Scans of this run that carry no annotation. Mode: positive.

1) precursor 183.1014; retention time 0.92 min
102.0895 <71%>
111.0824 <38%>
125.9856 <67%>
131.9741 <62%>
141.9617 <64%>
142.9434 <31%>
147.0752 <51%>
153.0543 <58%>
159.9617 <44%>
159.9713 <60%>
165.0797 <76%>
165.0944 <82%>
167.1107 <56%>
177.9811 <60%>
183.0998 <100%>

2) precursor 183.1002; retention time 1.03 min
101.9649 <17%>
113.0623 <21%>
121.0614 <18%>
123.0834 <18%>
124.0752 <16%>
125.0621 <16%>
140.0465 <24%>
140.0677 <16%>
141.9559 <19%>
155.1096 <22%>
159.9694 <52%>
165.0450 <21%>
165.0926 <26%>
166.0854 <23%>
166.9900 <18%>
167.1161 <16%>
177.9788 <25%>
183.1011 <100%>

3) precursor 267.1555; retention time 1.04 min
135.1157 <18%>
153.0497 <8%>
165.0706 <18%>
221.0374 <10%>
249.1031 <10%>
251.2451 <24%>
265.1348 <11%>
267.1569 <100%>

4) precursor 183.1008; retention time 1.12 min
97.0799 <28%>
99.0480 <26%>
108.9706 <30%>
109.0621 <29%>
113.9619 <51%>
123.0258 <33%>
125.0534 <31%>
127.0721 <22%>
139.0654 <27%>
141.0947 <30%>
141.9583 <42%>
148.0381 <29%>
151.0726 <24%>
155.0739 <27%>
159.9698 <56%>
165.0950 <31%>
178.9976 <31%>
183.0992 <100%>

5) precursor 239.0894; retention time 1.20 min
94.0643 <21%>
124.0730 <33%>
137.9194 <23%>
139.0467 <16%>
157.0568 <23%>
163.0779 <22%>
175.0683 <22%>
176.1185 <21%>
221.0847 <22%>
222.9214 <19%>
223.0552 <18%>
239.0856 <100%>

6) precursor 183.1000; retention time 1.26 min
97.0288 <9%>
102.0915 <11%>
119.0776 <12%>
119.1189 <9%>
121.1007 <10%>
123.0435 <13%>
123.0590 <8%>
123.0842 <12%>
125.0578 <13%>
136.0477 <9%>
147.0777 <11%>
159.9676 <18%>
165.0580 <12%>
165.0960 <12%>
167.0722 <14%>
172.0562 <14%>
177.9796 <18%>
183.0988 <100%>

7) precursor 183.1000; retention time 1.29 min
97.9728 <16%>
114.9697 <11%>
119.0539 <20%>
123.0370 <10%>
123.0866 <16%>
137.0229 <15%>
141.9572 <9%>
143.9573 <10%>
149.9855 <9%>
154.1035 <9%>
159.9689 <27%>
165.0527 <11%>
165.0807 <13%>
165.0903 <12%>
167.0743 <23%>
171.1199 <11%>
177.9774 <9%>
183.0990 <100%>

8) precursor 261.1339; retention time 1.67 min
97.0271 <66%>
97.1036 <63%>
101.0641 <84%>
143.1080 <68%>
144.1199 <47%>
180.1080 <55%>
184.1014 <84%>
188.0758 <79%>
207.1402 <100%>
207.1602 <47%>
209.1543 <58%>
213.1215 <47%>
227.1337 <58%>
227.1758 <58%>
242.1465 <53%>
243.1329 <61%>
245.0714 <84%>
245.0925 <63%>

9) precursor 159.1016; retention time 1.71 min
89.9329 <22%>
95.0887 <23%>
97.0504 <16%>
97.0641 <46%>
99.0440 <22%>
113.0984 <20%>
131.9765 <22%>
134.0135 <32%>
141.0925 <100%>
142.0924 <19%>
159.1045 <59%>

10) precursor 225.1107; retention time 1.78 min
105.1301 <7%>
114.0660 <20%>
119.0994 <13%>
125.0999 <23%>
149.0965 <23%>
178.1089 <21%>
180.1398 <19%>
181.0471 <22%>
191.0643 <16%>
191.1441 <10%>
207.1342 <16%>
207.1686 <21%>
207.2145 <27%>
209.0820 <16%>
209.1511 <16%>
225.1084 <100%>

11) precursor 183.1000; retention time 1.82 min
109.1038 <22%>
115.9647 <14%>
123.0834 <17%>
139.0701 <19%>
139.1148 <22%>
140.0465 <17%>
148.9750 <21%>
149.0552 <28%>
154.8335 <14%>
159.9692 <44%>
165.0943 <27%>
166.0648 <16%>
167.1033 <37%>
177.0368 <20%>
177.9654 <15%>
183.0988 <100%>

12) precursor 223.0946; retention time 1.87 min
134.9653 <21%>
164.1100 <6%>
179.0964 <14%>
181.0901 <21%>
193.0515 <14%>
194.2043 <14%>
212.0587 <16%>
212.1341 <12%>
223.0937 <100%>

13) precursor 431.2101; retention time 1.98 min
97.9745 <16%>
111.0818 <17%>
130.0494 <17%>
147.0704 <15%>
160.0378 <21%>
173.0593 <17%>
183.0417 <31%>
201.0554 <25%>
203.0524 <15%>
245.0465 <26%>
257.1491 <100%>
268.0972 <26%>
275.1619 <33%>
276.1246 <15%>
276.1778 <14%>
312.1192 <16%>
327.1272 <17%>
348.9555 <14%>

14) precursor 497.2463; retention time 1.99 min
111.0801 <5%>
169.0553 <5%>
169.0798 <5%>
175.0728 <6%>
194.0425 <4%>
225.1113 <5%>
227.0367 <4%>
252.1128 <6%>
279.1287 <12%>
280.0798 <4%>
280.1309 <4%>
294.1364 <5%>
295.1038 <4%>
297.1073 <6%>
297.1415 <100%>
298.1430 <12%>
299.1536 <9%>
337.1146 <6%>

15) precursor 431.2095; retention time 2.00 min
111.0804 <32%>
129.0672 <20%>
130.0358 <34%>
130.0481 <32%>
147.0822 <21%>
166.0170 <20%>
185.0258 <22%>
201.0539 <50%>
219.0678 <23%>
221.0779 <25%>
257.1508 <100%>
268.1043 <22%>
275.1565 <64%>
276.1211 <23%>
277.1313 <28%>
329.1127 <33%>
373.1006 <34%>
416.1183 <21%>

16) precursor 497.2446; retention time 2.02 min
201.0625 <10%>
223.0920 <16%>
227.0819 <15%>
234.1098 <11%>
257.1116 <12%>
259.1433 <12%>
262.0076 <11%>
266.0979 <12%>
269.0917 <13%>
272.1187 <14%>
276.1380 <16%>
282.0934 <13%>
297.1394 <100%>
298.1471 <17%>
337.1069 <11%>
349.6667 <14%>
415.9645 <13%>
423.5042 <13%>

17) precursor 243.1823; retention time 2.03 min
83.0810 <13%>
84.0751 <14%>
86.0939 <15%>
95.0838 <24%>
99.0441 <16%>
102.0912 <100%>
103.0961 <19%>
104.0934 <15%>
106.0633 <13%>
108.0952 <13%>
123.1162 <28%>
125.0509 <14%>
161.0982 <19%>
181.1088 <17%>
198.1482 <15%>
208.1415 <13%>
235.1109 <20%>
243.1836 <53%>

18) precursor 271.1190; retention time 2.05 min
99.0441 <14%>
101.0620 <14%>
105.0669 <15%>
165.0859 <13%>
167.0672 <18%>
173.1317 <15%>
178.1328 <20%>
186.0939 <14%>
191.1084 <14%>
213.1475 <16%>
227.1086 <12%>
228.1130 <22%>
230.0723 <15%>
241.1433 <16%>
243.1110 <16%>
250.0658 <13%>
255.1267 <15%>
271.1198 <100%>

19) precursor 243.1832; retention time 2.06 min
84.0786 <19%>
86.0946 <15%>
94.0642 <21%>
101.0599 <20%>
102.0633 <16%>
102.0926 <89%>
103.0965 <15%>
107.0891 <32%>
113.0303 <17%>
123.1166 <29%>
124.1216 <17%>
129.0530 <17%>
183.1053 <21%>
185.1726 <15%>
223.0282 <16%>
227.1543 <26%>
228.0436 <24%>
243.1822 <100%>

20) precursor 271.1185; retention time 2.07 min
138.1275 <16%>
147.0801 <30%>
149.0624 <30%>
151.0775 <15%>
165.1267 <16%>
168.0982 <18%>
169.0653 <18%>
176.0734 <18%>
194.0597 <23%>
211.0909 <15%>
212.0845 <16%>
213.1153 <16%>
221.0549 <16%>
221.0756 <18%>
228.1104 <23%>
252.1578 <18%>
255.1519 <23%>
271.1169 <100%>

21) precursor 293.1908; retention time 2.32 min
102.0832 <24%>
123.1192 <27%>
124.1328 <27%>
145.0500 <31%>
155.1286 <28%>
187.0664 <20%>
194.1320 <27%>
195.1044 <27%>
202.1088 <100%>
230.0783 <24%>
233.1637 <25%>
235.0773 <20%>
239.1003 <30%>
243.1141 <31%>
273.0828 <41%>
281.0415 <33%>
286.1559 <25%>
293.1908 <83%>

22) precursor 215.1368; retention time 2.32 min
91.0545 <20%>
109.0996 <13%>
141.0877 <21%>
143.1079 <15%>
147.0658 <20%>
154.1169 <15%>
155.1070 <25%>
164.0767 <12%>
179.1096 <11%>
188.1084 <10%>
196.1099 <11%>
197.1850 <6%>
215.1385 <100%>

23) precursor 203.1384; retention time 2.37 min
86.0384 <3%>
87.0462 <14%>
99.0798 <13%>
114.1341 <18%>
141.0877 <13%>
142.1212 <13%>
167.0800 <15%>
184.1201 <11%>
184.1445 <13%>
185.1024 <5%>
187.1509 <9%>
188.0920 <12%>
203.1385 <100%>

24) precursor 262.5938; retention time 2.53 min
121.1139 <61%>
124.9907 <61%>
158.9969 <55%>
161.0071 <55%>
170.0819 <67%>
175.0418 <69%>
181.1006 <82%>
193.0801 <55%>
201.0856 <71%>
201.1279 <59%>
205.0871 <63%>
208.9956 <67%>
216.0355 <63%>
227.0764 <73%>
231.1155 <59%>
247.1277 <100%>
255.1075 <59%>
260.0423 <63%>

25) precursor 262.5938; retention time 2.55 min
98.9747 <57%>
99.0797 <55%>
119.0842 <70%>
127.0743 <60%>
137.0926 <55%>
146.1012 <51%>
149.0989 <68%>
159.0421 <66%>
173.0922 <49%>
179.0695 <57%>
209.1568 <57%>
227.1270 <100%>
227.1604 <51%>
229.1487 <57%>
232.0761 <53%>
233.0753 <53%>
243.1232 <91%>
245.1462 <51%>

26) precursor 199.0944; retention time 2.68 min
83.0884 <7%>
95.0851 <8%>
99.0462 <9%>
123.0615 <10%>
130.9949 <8%>
139.1173 <9%>
140.1245 <9%>
143.9981 <11%>
151.0363 <9%>
153.0868 <9%>
155.0668 <9%>
169.0475 <9%>
173.0847 <11%>
180.0707 <9%>
181.0876 <9%>
181.1680 <11%>
183.0600 <9%>
199.0957 <100%>

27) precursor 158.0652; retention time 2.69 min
95.0857 <27%>
97.9690 <20%>
97.9929 <23%>
109.0645 <18%>
112.9819 <19%>
113.0968 <100%>
113.9535 <20%>
118.9671 <17%>
141.0690 <21%>
141.0903 <16%>

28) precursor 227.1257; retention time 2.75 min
97.0662 <11%>
100.0754 <11%>
107.0830 <11%>
114.0533 <9%>
115.0828 <14%>
127.0610 <15%>
153.0890 <30%>
173.0976 <10%>
173.1317 <9%>
181.1302 <11%>
183.1028 <13%>
191.1359 <25%>
208.1421 <13%>
209.0828 <11%>
209.1829 <13%>
211.1281 <11%>
223.8471 <12%>
227.1256 <100%>

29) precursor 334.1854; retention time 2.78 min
112.0755 <33%>
113.0601 <23%>
129.0508 <15%>
145.0609 <16%>
149.0649 <14%>
151.0972 <16%>
167.0748 <12%>
182.9977 <21%>
193.0808 <21%>
195.0404 <16%>
203.0644 <23%>
241.1370 <15%>
255.1203 <14%>
261.1450 <15%>
299.1830 <14%>
316.0590 <14%>
332.1663 <16%>
334.1848 <100%>

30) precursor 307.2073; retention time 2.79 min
102.0906 <32%>
113.0707 <33%>
115.0978 <25%>
123.0834 <39%>
123.1150 <47%>
136.0594 <28%>
137.0578 <25%>
145.0537 <27%>
172.0746 <29%>
193.1387 <38%>
202.1062 <100%>
203.0985 <29%>
230.1369 <45%>
231.1095 <29%>
249.1533 <27%>
287.1640 <26%>
291.1226 <30%>
307.2052 <41%>

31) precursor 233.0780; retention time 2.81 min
110.0668 <22%>
111.0384 <24%>
132.0748 <13%>
142.1255 <21%>
155.1135 <25%>
161.0550 <28%>
173.0790 <29%>
179.1040 <20%>
190.1265 <8%>
197.1177 <26%>
201.0712 <7%>
214.1310 <16%>
217.1078 <29%>
217.1607 <23%>
221.9795 <17%>
233.0778 <100%>

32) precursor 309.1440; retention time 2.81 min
121.0371 <9%>
123.1274 <10%>
139.0478 <10%>
152.1244 <10%>
163.1111 <20%>
176.0786 <10%>
189.0900 <12%>
229.1456 <10%>
235.1411 <11%>
245.1363 <9%>
247.1546 <13%>
273.1384 <11%>
275.1484 <13%>
291.1368 <11%>
292.1573 <12%>
304.0350 <11%>
307.1552 <10%>
309.1429 <100%>

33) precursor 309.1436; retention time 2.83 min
99.0757 <28%>
101.0698 <24%>
109.0662 <21%>
117.0910 <19%>
147.1284 <23%>
149.0866 <25%>
165.1240 <17%>
174.0602 <19%>
197.1316 <19%>
197.1624 <17%>
205.0498 <20%>
219.1019 <19%>
241.1027 <21%>
251.1278 <20%>
289.1886 <22%>
299.1379 <30%>
307.1553 <69%>
309.1411 <100%>

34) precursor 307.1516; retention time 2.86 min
99.0438 <17%>
120.0879 <18%>
125.0951 <15%>
133.0629 <18%>
173.1312 <16%>
181.0400 <19%>
193.1394 <19%>
202.1077 <14%>
205.1209 <14%>
219.0132 <15%>
258.0768 <17%>
259.0856 <15%>
263.1079 <16%>
276.1148 <18%>
294.0685 <18%>
299.0756 <15%>
302.2015 <19%>
307.1500 <100%>

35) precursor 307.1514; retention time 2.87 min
123.0985 <15%>
163.0651 <12%>
173.0814 <11%>
181.0487 <38%>
182.0528 <16%>
183.0043 <11%>
201.0088 <12%>
219.0191 <12%>
229.0849 <11%>
234.9881 <13%>
237.0158 <12%>
249.1086 <11%>
267.0733 <15%>
271.1242 <19%>
272.1844 <12%>
282.0599 <12%>
290.0728 <13%>
307.1501 <100%>

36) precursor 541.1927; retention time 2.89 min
159.0443 <25%>
167.0641 <24%>
169.0649 <21%>
181.0479 <100%>
211.0934 <20%>
217.1507 <23%>
237.0042 <20%>
249.0992 <20%>
267.1531 <23%>
270.0988 <22%>
285.1184 <21%>
287.1126 <21%>
295.2136 <21%>
297.1671 <23%>
331.1427 <24%>
343.1097 <39%>
440.1562 <20%>
466.1575 <22%>

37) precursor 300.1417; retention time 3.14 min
141.0924 <20%>
149.0934 <21%>
165.0704 <38%>
171.0896 <23%>
171.1354 <19%>
175.0971 <19%>
181.0336 <20%>
209.1188 <63%>
226.1411 <20%>
231.1397 <29%>
241.1091 <23%>
245.0398 <25%>
249.1480 <24%>
253.1709 <22%>
267.1583 <100%>
269.1413 <20%>
282.1743 <20%>
283.1653 <23%>

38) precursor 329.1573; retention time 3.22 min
85.0341 <6%>
95.0907 <5%>
111.0783 <6%>
149.0615 <7%>
151.0750 <8%>
183.1042 <6%>
185.0913 <6%>
211.0706 <5%>
265.1586 <6%>
269.2424 <5%>
270.1725 <6%>
293.1783 <6%>
295.1910 <10%>
311.1505 <6%>
311.1882 <6%>
313.2017 <7%>
317.1216 <5%>
329.1563 <100%>

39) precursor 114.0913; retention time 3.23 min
113.0621 <8%>
114.0922 <100%>
114.1318 <8%>

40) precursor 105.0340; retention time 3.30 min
105.0335 <100%>
105.0546 <22%>

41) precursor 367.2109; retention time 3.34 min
99.0656 <19%>
113.0583 <36%>
152.0432 <14%>
153.0910 <17%>
163.9845 <13%>
178.1084 <14%>
225.1564 <13%>
249.1495 <13%>
251.1245 <37%>
281.1429 <20%>
293.1743 <18%>
311.1807 <15%>
347.1464 <16%>
349.1982 <30%>
351.1826 <14%>
352.2065 <14%>
365.1896 <16%>
367.2092 <100%>

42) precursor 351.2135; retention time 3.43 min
141.1136 <9%>
163.1163 <12%>
168.0491 <11%>
173.1577 <13%>
177.1214 <11%>
183.1134 <10%>
184.0740 <10%>
187.1180 <16%>
235.0941 <19%>
237.0996 <11%>
251.1200 <16%>
277.1056 <10%>
294.1372 <10%>
317.1567 <10%>
333.2071 <11%>
334.2089 <14%>
349.1125 <13%>
351.2144 <100%>

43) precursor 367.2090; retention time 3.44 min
109.0662 <21%>
115.0763 <42%>
145.0775 <16%>
156.1022 <17%>
167.0747 <18%>
173.0476 <24%>
184.0794 <15%>
251.1295 <29%>
252.1303 <23%>
254.1318 <16%>
300.1101 <18%>
308.1988 <18%>
327.1869 <16%>
350.2050 <19%>
365.0715 <18%>
365.1924 <45%>
365.2288 <22%>
367.2102 <100%>

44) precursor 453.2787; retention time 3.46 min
96.0835 <24%>
103.0736 <20%>
112.1089 <20%>
141.0921 <20%>
178.1217 <23%>
193.1228 <28%>
195.0622 <21%>
198.1393 <22%>
211.1397 <21%>
225.0668 <25%>
239.1460 <26%>
251.0969 <23%>
285.0782 <23%>
303.0840 <25%>
309.1486 <24%>
380.2207 <41%>
451.2346 <73%>
453.2838 <100%>

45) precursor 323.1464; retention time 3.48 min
83.0518 <14%>
101.0578 <19%>
113.0705 <17%>
129.0574 <17%>
171.0778 <16%>
191.1850 <16%>
200.0840 <20%>
203.1095 <18%>
209.1248 <19%>
211.0935 <16%>
225.1476 <17%>
261.1091 <17%>
277.1484 <18%>
289.1377 <15%>
305.1435 <15%>
306.1567 <14%>
318.3852 <14%>
323.1471 <100%>

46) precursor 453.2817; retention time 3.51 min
112.8568 <17%>
139.1100 <17%>
173.0804 <19%>
179.0935 <24%>
237.1104 <46%>
245.1395 <21%>
249.1419 <19%>
250.1474 <21%>
304.0908 <18%>
335.0542 <24%>
384.1769 <18%>
419.2739 <18%>
433.2197 <27%>
436.1885 <19%>
451.1632 <20%>
451.2408 <47%>
451.4044 <20%>
453.2793 <100%>

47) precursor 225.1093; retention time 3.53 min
109.1081 <68%>
127.0671 <53%>
127.1196 <53%>
133.1025 <53%>
137.0976 <100%>
167.1241 <68%>
179.1126 <66%>
183.0735 <84%>
189.0905 <61%>
191.1059 <79%>
191.1472 <82%>
200.9476 <76%>
206.1269 <63%>
207.1031 <55%>
207.1403 <68%>
207.1862 <55%>
208.1447 <61%>
216.0330 <55%>

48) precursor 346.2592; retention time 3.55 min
113.0583 <19%>
124.0866 <18%>
157.0573 <18%>
173.1205 <21%>
211.1003 <30%>
211.1322 <18%>
225.0880 <19%>
229.1375 <21%>
232.1597 <22%>
235.1360 <20%>
244.1219 <20%>
260.0367 <23%>
266.1448 <18%>
318.1451 <22%>
319.1476 <20%>
331.0358 <31%>
337.0852 <29%>
346.2601 <100%>

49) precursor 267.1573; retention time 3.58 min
101.0582 <14%>
115.0447 <15%>
133.1043 <13%>
150.0639 <12%>
178.1731 <11%>
193.1155 <11%>
205.1162 <12%>
207.0889 <14%>
220.0885 <13%>
220.1328 <8%>
221.0793 <13%>
223.0974 <13%>
230.1544 <8%>
231.0768 <8%>
233.1764 <8%>
248.1271 <9%>
265.1159 <10%>
267.1555 <100%>

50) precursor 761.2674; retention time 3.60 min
123.0790 <13%>
167.0726 <17%>
173.0584 <32%>
181.0224 <14%>
181.0508 <100%>
182.0524 <15%>
199.0591 <13%>
205.0913 <15%>
206.0914 <19%>
330.0998 <14%>
337.0955 <12%>
343.1013 <33%>
344.1059 <20%>
383.1511 <20%>
401.1552 <32%>
437.2463 <16%>
465.2424 <11%>
703.2285 <14%>

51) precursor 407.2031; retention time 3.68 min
95.1006 <12%>
115.0359 <11%>
139.0773 <11%>
165.0937 <12%>
167.0659 <19%>
167.1239 <12%>
193.0986 <12%>
198.1512 <11%>
211.1867 <14%>
225.1123 <11%>
251.1252 <26%>
252.1266 <16%>
285.1161 <11%>
293.1350 <15%>
326.0862 <11%>
390.2303 <11%>
405.1809 <20%>
407.2043 <100%>

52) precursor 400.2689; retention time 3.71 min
85.0255 <7%>
99.0805 <10%>
105.0628 <7%>
125.0977 <9%>
133.1047 <6%>
145.0490 <6%>
154.1116 <6%>
161.1336 <6%>
197.1539 <15%>
197.1739 <6%>
213.1156 <6%>
225.1152 <6%>
245.1387 <9%>
327.1190 <6%>
350.0738 <7%>
382.2165 <6%>
383.1905 <6%>
400.2693 <100%>

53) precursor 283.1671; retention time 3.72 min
107.0485 <100%>
108.0567 <23%>
121.0526 <28%>
125.0688 <20%>
127.1116 <23%>
129.0664 <21%>
133.0702 <20%>
151.0826 <23%>
154.0688 <23%>
183.0867 <20%>
189.1243 <29%>
190.1302 <24%>
219.1436 <27%>
223.0850 <22%>
227.1516 <30%>
241.1093 <28%>
269.0893 <20%>
283.1634 <93%>

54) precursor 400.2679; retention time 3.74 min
101.0960 <13%>
107.0892 <16%>
109.0975 <15%>
111.0490 <13%>
121.0679 <15%>
139.1053 <13%>
163.0757 <14%>
189.0819 <12%>
198.0949 <15%>
198.1537 <17%>
200.1575 <15%>
214.1167 <13%>
222.1252 <15%>
293.1750 <17%>
298.1024 <13%>
341.1218 <12%>
353.6709 <12%>
400.2696 <100%>

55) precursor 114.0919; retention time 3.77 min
97.0641 <14%>
114.0911 <100%>

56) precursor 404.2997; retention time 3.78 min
159.0497 <13%>
165.1652 <14%>
167.0713 <12%>
188.0892 <16%>
189.1066 <15%>
189.1532 <14%>
209.0792 <12%>
233.0816 <13%>
239.1404 <17%>
241.1371 <13%>
299.1245 <13%>
312.7080 <14%>
386.2487 <17%>
387.2474 <13%>
388.1807 <12%>
389.1819 <12%>
402.2888 <13%>
404.3019 <100%>

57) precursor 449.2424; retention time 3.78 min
97.0996 <27%>
123.0856 <29%>
151.0360 <23%>
151.0763 <23%>
169.0809 <30%>
173.1342 <35%>
175.0419 <24%>
185.1294 <29%>
245.1389 <73%>
249.1093 <24%>
260.1708 <24%>
356.7148 <25%>
413.2138 <29%>
431.2278 <50%>
431.2658 <27%>
447.2386 <24%>
447.2758 <24%>
449.2477 <100%>

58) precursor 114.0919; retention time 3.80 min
96.0781 <12%>
114.0910 <100%>

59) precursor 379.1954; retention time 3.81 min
99.0423 <17%>
123.0328 <13%>
163.1154 <14%>
169.0786 <14%>
179.1099 <16%>
205.1075 <13%>
217.1966 <14%>
267.0680 <17%>
274.0846 <15%>
281.2246 <62%>
282.2339 <19%>
283.1090 <18%>
285.2037 <15%>
303.0817 <15%>
333.1683 <15%>
360.2106 <14%>
364.2320 <17%>
379.1943 <100%>

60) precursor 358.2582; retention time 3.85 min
123.1057 <7%>
130.0529 <7%>
139.0751 <6%>
145.0564 <6%>
161.1316 <6%>
162.0235 <9%>
163.0739 <9%>
171.1097 <7%>
184.0736 <10%>
199.1084 <6%>
245.1245 <7%>
269.1715 <12%>
281.2256 <6%>
295.1943 <6%>
306.1996 <6%>
356.1477 <6%>
356.6967 <6%>
358.2601 <100%>

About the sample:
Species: Homo sapiens
Mass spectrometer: maXis
This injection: clinical group: healthy; method: reverse phase C18, positive ESI, Maxis Impact II; time: Week 10; material: skin swab, armpit
Title: Lululemon clothes study
Tags: clothes, beauty
Accession: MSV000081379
